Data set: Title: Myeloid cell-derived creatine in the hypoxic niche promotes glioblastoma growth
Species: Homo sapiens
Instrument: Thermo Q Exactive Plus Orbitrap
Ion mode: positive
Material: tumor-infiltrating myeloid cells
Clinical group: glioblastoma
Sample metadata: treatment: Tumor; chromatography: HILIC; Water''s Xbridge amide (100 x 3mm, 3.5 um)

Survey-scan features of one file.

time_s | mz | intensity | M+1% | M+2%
632 | 206.040 | 1.3e6 | - | -
632 | 375.966 | 1.1e6 | 32 | -
632 | 104.008 | 7.4e5 | - | -
632 | 796.956 | 7.3e5 | - | -
632 | 632.950 | 6.7e5 | - | -
632 | 392.027 | 5.2e5 | - | -
632 | 105.038 | 4.8e5 | - | -
632 | 638.512 | 4.7e5 | - | -
632 | 612.982 | 3.8e5 | - | -
632 | 802.518 | 3.4e5 | - | -
632 | 298.024 | 3.4e5 | - | -
632 | 138.013 | 3.4e5 | - | -
632 | 784.941 | 3.4e5 | - | -
633 | 64.016 | 1.2e8 | 2 | -
633 | 268.987 | 1.8e6 | - | -
633 | 485.986 | 1.0e6 | - | -
633 | 187.007 | 9.2e5 | - | -
633 | 621.974 | 8.0e5 | - | -
633 | 436.963 | 7.4e5 | - | -
633 | 714.953 | 6.5e5 | - | -
633 | 269.018 | 6.4e5 | - | -
633 | 134.019 | 6.2e5 | - | -
633 | 105.039 | 6.1e5 | - | -
633 | 418.989 | 5.4e5 | - | -
633 | 878.958 | 4.7e5 | - | -
633 | 726.933 | 3.8e5 | - | -
633 | 164.029 | 3.5e5 | - | -
635 | 226.988 | 2.2e7 | 5 | 1
635 | 186.986 | 2.7e6 | - | -
635 | 598.989 | 2.3e6 | 18 | -
635 | 326.957 | 1.2e6 | - | -
635 | 186.984 | 1.0e6 | - | -
635 | 609.491 | 9.6e5 | - | -
635 | 65.013 | 6.1e5 | - | -
635 | 80.948 | 5.9e5 | - | -
635 | 662.473 | 5.4e5 | - | -
635 | 621.472 | 5.1e5 | - | -
635 | 75.445 | 4.2e5 | - | -
635 | 204.967 | 3.9e5 | - | -
635 | 500.991 | 3.5e5 | - | -
635 | 580.959 | 2.9e5 | - | -
637 | 186.995 | 3.5e8 | 4 | 1
637 | 104.992 | 1.5e8 | - | -
637 | 351.001 | 1.3e8 | 8 | 2
637 | 64.016 | 1.3e8 | 2 | -
637 | 105.042 | 9.4e7 | 5 | -
637 | 433.004 | 7.4e7 | 13 | 3
637 | 515.007 | 4.4e7 | 13 | 3
637 | 228.022 | 2.0e7 | 9 | -
637 | 679.012 | 1.5e7 | 19 | 4
637 | 374.962 | 1.2e7 | - | -
637 | 761.014 | 8.9e6 | - | -
637 | 516.987 | 6.7e6 | 15 | -
637 | 843.017 | 5.5e6 | 22 | -
637 | 702.973 | 5.5e6 | 16 | -
637 | 784.976 | 4.3e6 | 23 | -
637 | 434.984 | 3.3e6 | 14 | -
637 | 866.979 | 2.7e6 | 27 | -
637 | 254.983 | 2.2e6 | - | -
637 | 649.992 | 1.9e6 | 44 | -
637 | 269.014 | 1.7e6 | - | -
637 | 497.967 | 1.2e6 | - | -
637 | 731.995 | 1.2e6 | 50 | -
637 | 172.980 | 1.1e6 | - | -
637 | 527.490 | 1.1e6 | - | -
637 | 269.012 | 1.1e6 | - | -
637 | 144.985 | 9.0e5 | - | -
637 | 268.979 | 8.8e5 | - | -
637 | 527.977 | 8.6e5 | - | -
637 | 390.994 | 8.1e5 | - | -
637 | 408.960 | 7.3e5 | - | -
637 | 854.996 | 6.5e5 | 90 | -
637 | 802.015 | 6.3e5 | - | -
637 | 490.963 | 5.8e5 | - | -
637 | 66.333 | 4.7e5 | - | -
637 | 868.955 | 3.8e5 | - | -
637 | 84.556 | 3.8e5 | - | -
637 | 520.945 | 3.5e5 | - | -
637 | 123.053 | 3.4e5 | - | -
637 | 84.556 | 3.1e5 | - | -
637 | 328.954 | 3.0e5 | - | -
637 | 469.329 | 2.9e5 | - | -
637 | 132.003 | 2.8e5 | - | -
637 | 262.981 | 2.8e5 | - | -
637 | 62.486 | 2.5e5 | - | -
638 | 268.998 | 3.0e8 | 6 | 1
638 | 146.019 | 8.3e7 | 5 | -
638 | 597.010 | 2.5e7 | 15 | 4
638 | 292.959 | 2.5e7 | 5 | 2
638 | 538.969 | 8.1e6 | 14 | -
638 | 620.971 | 6.3e6 | - | -
638 | 526.988 | 5.1e6 | - | -
638 | 284.972 | 4.9e6 | 8 | 10
638 | 165.013 | 4.8e6 | 5 | -
638 | 456.965 | 4.5e6 | 13 | -
638 | 567.989 | 4.4e6 | - | -
638 | 608.991 | 2.9e6 | 13 | -
638 | 366.975 | 2.5e6 | 8 | -
638 | 690.993 | 1.7e6 | 43 | -
638 | 244.954 | 1.7e6 | - | -
